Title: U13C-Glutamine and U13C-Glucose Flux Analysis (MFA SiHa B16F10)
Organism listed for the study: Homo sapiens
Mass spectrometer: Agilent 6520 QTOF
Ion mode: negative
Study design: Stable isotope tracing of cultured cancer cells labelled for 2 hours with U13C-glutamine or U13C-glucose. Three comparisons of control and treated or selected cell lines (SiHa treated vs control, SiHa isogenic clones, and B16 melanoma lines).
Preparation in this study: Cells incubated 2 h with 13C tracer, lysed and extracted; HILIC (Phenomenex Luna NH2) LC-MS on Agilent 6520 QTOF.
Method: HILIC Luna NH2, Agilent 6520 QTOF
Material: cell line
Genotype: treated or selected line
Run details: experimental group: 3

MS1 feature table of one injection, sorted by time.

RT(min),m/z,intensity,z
3.12,353.204,3.7e3,-
3.12,504.306,1.4e3,-
3.12,666.468,1.3e3,-
3.14,279.162,3.6e3,1
3.14,526.292,2.6e3,1
3.14,492.343,1.9e3,-
3.14,807.526,1.7e3,-
3.14,846.537,1.5e3,-
3.14,677.420,1.4e3,1
3.14,498.262,1.4e3,-
3.14,493.337,1.3e3,-
3.14,727.507,1.1e3,-
3.16,502.292,2.9e3,-
3.16,524.279,2.7e3,1
3.16,836.545,1.8e3,1
3.16,649.388,1.6e3,-
3.16,493.331,1.3e3,-
3.17,731.489,3.7e3,1
3.17,500.277,3.5e3,1
3.17,474.360,3.2e3,-
3.17,757.510,3.0e3,1
3.17,660.843,1.8e3,-
3.17,446.330,1.4e3,-
3.19,848.555,1.2e3,-
3.21,341.199,2.3e3,-
3.21,349.200,1.2e3,-
3.21,939.571,1.2e3,1
3.22,784.525,1.7e3,-
3.22,455.286,1.3e3,-
3.24,847.547,2.1e3,-
3.24,438.292,1.4e3,-
3.26,151.060,2.0e3,-
3.27,476.280,1.6e3,1
3.27,742.528,1.1e3,-
3.27,692.462,1.1e3,-
3.29,734.496,4.1e3,-
3.29,809.539,1.2e3,-
3.29,848.548,1.2e3,1
3.31,738.506,3.9e3,-
3.31,286.999,2.3e3,-
3.31,251.131,1.2e3,-
3.32,299.151,2.9e3,-
3.32,767.506,2.4e3,-
3.32,691.455,2.0e3,-
3.32,309.164,1.6e3,-
3.32,227.030,1.5e3,-
3.32,451.269,1.4e3,-
3.34,735.501,2.0e3,-
3.34,237.114,1.7e3,-
3.34,307.159,1.6e3,-
3.34,465.166,1.6e3,-
3.36,390.268,3.5e3,-
3.37,275.167,1.3e3,-
3.37,813.542,1.1e3,-
3.41,731.506,2.1e3,-
3.41,967.600,1.8e3,-
3.41,364.977,1.7e3,-
3.41,794.517,1.2e3,-
3.42,783.558,3.8e3,-
3.42,305.010,2.9e3,-
3.42,811.547,2.5e3,1
3.42,223.095,2.5e3,-
3.42,388.253,1.9e3,-
3.42,741.522,1.3e3,-
3.42,323.021,1.1e3,-
3.44,323.171,1.7e3,-
3.44,732.519,1.2e3,-
3.46,465.170,1.6e3,-
3.46,740.516,1.6e3,-
3.47,723.500,3.8e3,-
3.47,688.495,1.8e3,-
3.51,152.002,2.5e3,-
3.51,784.558,1.7e3,-
3.51,768.530,1.1e3,-
3.52,693.469,3.4e3,-
3.52,782.559,2.7e3,-
3.52,355.286,2.4e3,-
3.52,724.505,2.0e3,-
3.52,699.491,1.4e3,-
3.54,134.047,2.3e3,-
3.54,728.521,1.6e3,-
3.54,807.572,1.4e3,-
3.54,275.105,1.3e3,-
3.54,689.497,1.1e3,-
3.56,731.516,1.9e3,-
3.56,120.986,1.7e3,-
3.56,171.138,1.5e3,-
3.57,327.280,3.1e3,-
3.57,227.032,1.5e3,-
3.57,309.160,1.4e3,-
3.57,643.436,1.3e3,1
3.57,308.189,1.3e3,-
3.59,207.135,3.6e3,1
3.59,739.516,2.5e3,-
3.59,151.060,2.1e3,-
3.59,325.273,2.0e3,1
3.59,688.502,1.7e3,-
3.59,465.161,1.5e3,-
3.59,729.521,1.5e3,-
3.59,731.525,1.4e3,-
3.59,370.277,1.1e3,-
3.61,358.241,2.4e3,-
3.61,513.345,1.4e3,-
3.61,354.247,1.2e3,-
3.62,327.233,4.5e3,-
3.62,825.562,3.7e3,1
3.62,328.233,2.8e3,-
3.62,726.510,2.8e3,-
3.62,329.257,2.7e3,-
3.62,307.264,2.4e3,-
3.62,694.474,1.7e3,-
3.62,195.067,1.6e3,-
3.64,327.284,3.0e3,-
3.64,230.996,1.8e3,-
3.64,616.470,1.5e3,-
3.64,368.110,1.2e3,-
3.66,714.506,1.7e3,1
3.66,345.131,1.3e3,-
3.66,201.026,1.1e3,-
3.67,121.029,4.7e3,-
3.67,311.292,3.3e3,-
3.67,365.342,2.9e3,1
3.67,495.349,1.7e3,-
3.67,85.030,1.5e3,-
3.69,833.611,4.2e3,1
3.69,767.545,1.7e3,-
3.69,351.218,1.5e3,-
3.71,131.042,2.1e3,-
3.71,305.248,1.9e3,-
3.71,514.315,1.7e3,-
3.71,356.179,1.7e3,-
3.71,821.546,1.3e3,-
3.72,660.460,1.6e3,-
3.72,793.544,1.3e3,-
3.72,827.566,1.2e3,-
3.74,379.244,4.6e3,-
3.74,303.233,3.0e3,-
3.74,373.293,2.1e3,-
3.74,299.258,1.6e3,-
3.74,470.350,1.5e3,-
3.76,339.324,2.4e3,-
3.76,366.109,2.0e3,-
3.76,271.226,1.4e3,-
3.77,279.233,3.8e3,1
3.77,227.099,2.8e3,-
3.77,241.074,1.9e3,-
3.77,267.233,1.6e3,-
3.77,301.219,1.3e3,-
3.77,885.622,1.2e3,-
3.79,727.516,2.2e3,-
3.79,368.114,1.7e3,-
3.79,442.313,1.3e3,-
3.79,808.577,1.2e3,-
3.79,345.129,1.2e3,-
3.79,403.307,1.2e3,-
3.79,61.989,1.2e3,-
3.79,131.193,1.2e3,-
3.79,435.296,1.2e3,-
3.81,269.247,4.8e3,1
3.81,813.562,2.2e3,-
3.81,806.560,1.2e3,-
3.81,403.302,1.2e3,-
3.82,212.087,4.7e3,-
3.82,299.139,2.0e3,-
3.82,284.164,1.6e3,-
3.82,343.160,1.5e3,-
3.82,209.073,1.1e3,-
3.84,257.238,3.5e3,-
3.84,351.220,2.9e3,1
3.84,259.245,2.4e3,-
3.84,239.128,1.2e3,-
3.86,832.648,3.1e3,-
3.86,227.097,2.7e3,-
3.86,290.053,1.5e3,-
3.86,941.588,1.4e3,1
3.86,275.104,1.3e3,-
3.86,286.101,1.1e3,-
3.87,261.252,2.5e3,-
3.87,263.259,2.1e3,-
3.87,214.095,2.0e3,-
3.87,465.308,1.5e3,-
3.87,245.096,1.2e3,-
3.87,265.265,1.2e3,-
3.87,553.190,1.1e3,-
3.89,537.317,3.9e3,-
3.89,143.035,1.9e3,-
3.89,539.327,1.4e3,-
3.91,760.548,4.5e3,-
3.91,814.559,3.5e3,1
3.91,285.043,1.4e3,-
3.92,369.122,2.7e3,-
3.92,371.153,1.9e3,-
3.94,297.244,3.5e3,1
3.94,804.568,3.4e3,1
3.94,356.174,2.3e3,-
3.94,254.219,2.2e3,-
3.94,558.212,1.8e3,-
3.94,465.162,1.7e3,-
3.94,239.124,1.2e3,-
3.94,227.030,1.2e3,-
3.94,839.564,1.2e3,-
3.96,92.123,1.2e3,-
3.97,735.534,3.7e3,-
3.97,687.483,3.4e3,-
3.97,535.304,2.3e3,-
3.97,343.165,1.7e3,-
3.97,475.133,1.5e3,-
3.97,821.579,1.5e3,-
3.97,499.373,1.4e3,-
3.99,113.024,3.9e3,-
3.99,484.242,3.5e3,-
3.99,288.052,2.8e3,-
3.99,228.204,2.0e3,-
3.99,90.021,1.9e3,-
3.99,226.017,1.4e3,-
3.99,704.574,1.4e3,-
4.01,380.156,2.6e3,-
4.01,829.637,2.5e3,-
4.01,555.274,1.3e3,-
4.01,291.050,1.3e3,-
4.02,512.302,3.7e3,-
4.02,299.132,2.7e3,-
4.02,182.074,1.6e3,-
4.02,533.288,1.5e3,-
4.04,161.045,3.7e3,-
4.04,180.060,3.1e3,-
4.04,847.608,2.7e3,-
4.04,367.357,2.6e3,1
4.04,513.305,2.2e3,-
4.04,239.073,2.0e3,-
4.04,213.087,1.1e3,-
4.06,312.164,4.5e3,-
4.06,740.534,1.6e3,-
4.06,353.050,1.5e3,-
4.06,101.025,1.5e3,-
4.06,433.146,1.4e3,-
4.06,225.186,1.2e3,-
4.06,447.136,1.2e3,-
4.07,377.146,3.7e3,-
4.07,299.128,2.4e3,-
4.07,213.185,2.3e3,-
4.07,120.040,2.1e3,-
4.07,567.201,1.6e3,-
4.07,166.059,1.6e3,-
4.07,482.166,1.5e3,-
4.07,830.638,1.5e3,-
4.07,270.217,1.2e3,-
4.07,443.174,1.1e3,-
4.09,381.156,4.6e3,-
4.09,100.031,3.9e3,-
4.09,110.045,3.6e3,-
4.09,226.073,1.5e3,-
4.09,366.028,1.1e3,-
4.11,829.623,1.9e3,-
4.11,265.149,1.7e3,-
4.11,908.542,1.1e3,-
4.12,515.308,2.8e3,1
4.12,767.554,2.1e3,-
4.12,298.149,2.0e3,-
4.12,870.547,1.6e3,-
4.12,815.592,1.6e3,-
4.12,713.496,1.3e3,-
4.12,517.316,1.3e3,-
4.12,225.184,1.2e3,-
4.12,232.923,1.1e3,-
4.14,909.553,3.6e3,1
4.14,912.564,3.4e3,-
4.14,573.215,2.0e3,-
4.14,91.032,2.0e3,-
4.14,893.584,1.3e3,-
4.14,148.049,1.3e3,-
4.14,314.158,1.1e3,-
4.14,187.004,1.1e3,-
4.14,231.216,1.1e3,-
4.16,484.247,3.9e3,-
4.16,564.229,3.9e3,-
4.16,277.142,3.5e3,-
4.16,827.578,2.7e3,-
4.16,114.031,1.6e3,-
4.16,505.169,1.4e3,-
4.16,567.207,1.3e3,-
4.16,376.144,1.2e3,-
4.17,154.062,4.4e3,-
4.17,507.274,2.7e3,-
4.17,117.037,2.0e3,-
4.17,122.044,1.5e3,-
4.17,495.279,1.2e3,-
4.17,563.226,1.1e3,-
4.17,739.513,1.1e3,-
4.19,572.216,1.5e3,-
4.19,897.568,1.5e3,-
4.19,813.542,1.4e3,-
4.19,907.537,1.4e3,-
4.19,366.106,1.1e3,-
4.21,712.491,2.7e3,-
4.21,290.045,2.3e3,-
4.21,258.152,1.1e3,-
4.22,157.036,4.8e3,-
4.22,869.558,2.8e3,1
4.22,831.507,2.6e3,1
4.22,843.549,2.5e3,-
4.22,71.015,1.6e3,-
4.22,217.037,1.5e3,-
4.22,820.539,1.5e3,-
4.22,901.552,1.4e3,-
4.22,489.292,1.4e3,-
4.22,896.574,1.4e3,-
4.22,487.278,1.2e3,-
4.22,485.268,1.2e3,-
4.22,903.556,1.1e3,-
4.24,269.211,4.6e3,-
4.24,805.502,3.4e3,1
4.24,845.557,2.4e3,-
4.24,815.568,1.7e3,-
4.24,913.567,1.7e3,-
4.24,828.578,1.6e3,-
4.24,483.119,1.4e3,-
4.24,92.122,1.3e3,-
4.24,899.569,1.2e3,1
4.26,297.144,3.2e3,-
4.26,844.557,2.8e3,-
4.26,814.541,2.6e3,-
4.26,822.532,1.6e3,1
4.26,851.551,1.6e3,-
4.26,829.613,1.5e3,-
4.26,188.985,1.2e3,-
4.27,481.256,4.6e3,-
4.27,874.559,2.6e3,-
4.27,816.549,2.3e3,1
4.27,846.566,2.3e3,-
4.27,299.257,1.9e3,1
4.27,146.081,1.8e3,-
4.27,152.042,1.4e3,-
4.27,958.971,1.1e3,-
4.29,876.568,1.6e3,-
4.29,817.544,1.5e3,-
4.29,186.082,1.4e3,-
4.31,199.169,4.5e3,-
4.31,840.551,4.2e3,1
4.31,847.556,3.8e3,1
4.31,850.552,3.1e3,-
4.31,911.567,2.9e3,-
4.31,819.534,2.3e3,-
4.31,812.520,2.2e3,-
4.31,430.221,1.7e3,-
4.31,914.572,1.6e3,-
4.31,895.579,1.4e3,-
4.31,220.056,1.3e3,-
4.32,168.065,1.6e3,-
4.32,241.211,1.4e3,-
4.32,875.557,1.3e3,-
4.34,873.568,2.8e3,-
4.34,357.163,1.3e3,-
4.34,271.225,1.3e3,-
4.36,265.149,1.4e3,-
4.36,877.560,1.2e3,-
4.36,852.555,1.2e3,-
4.37,244.137,3.5e3,-
4.37,568.494,1.2e3,-
4.37,152.002,1.1e3,-
4.39,270.148,1.5e3,-
4.39,186.080,1.3e3,-
4.41,357.157,1.2e3,-
4.46,243.065,1.6e3,-
4.47,290.040,3.0e3,-
4.47,443.174,1.3e3,-
4.49,309.169,1.4e3,-
4.49,443.168,1.4e3,-
4.51,286.101,1.2e3,-
4.52,479.173,1.8e3,-
4.52,298.150,1.3e3,-
4.54,232.926,1.3e3,-
4.56,600.234,2.2e3,-
4.57,847.594,3.5e3,-
4.57,152.000,1.1e3,-
4.59,874.576,2.2e3,-
4.59,275.106,1.1e3,-
4.61,213.083,1.7e3,-
4.61,284.123,1.2e3,-
4.61,347.078,1.1e3,-
4.62,271.225,2.0e3,-
4.62,601.235,1.2e3,-
4.62,345.117,1.2e3,-
4.64,599.231,3.9e3,-
4.64,299.096,2.0e3,-
4.64,165.041,1.4e3,-
4.66,428.176,3.4e3,-
4.66,821.579,1.4e3,-
4.66,288.055,1.1e3,-
4.67,272.104,2.0e3,-
4.69,185.149,4.2e3,-
4.69,872.582,1.9e3,-
4.69,272.101,1.8e3,-
4.71,875.584,1.2e3,-
4.72,767.541,1.2e3,1
4.74,470.227,2.9e3,-
4.74,198.074,2.1e3,-
4.74,443.169,1.3e3,-
4.74,205.158,1.3e3,-
4.76,841.565,1.6e3,-
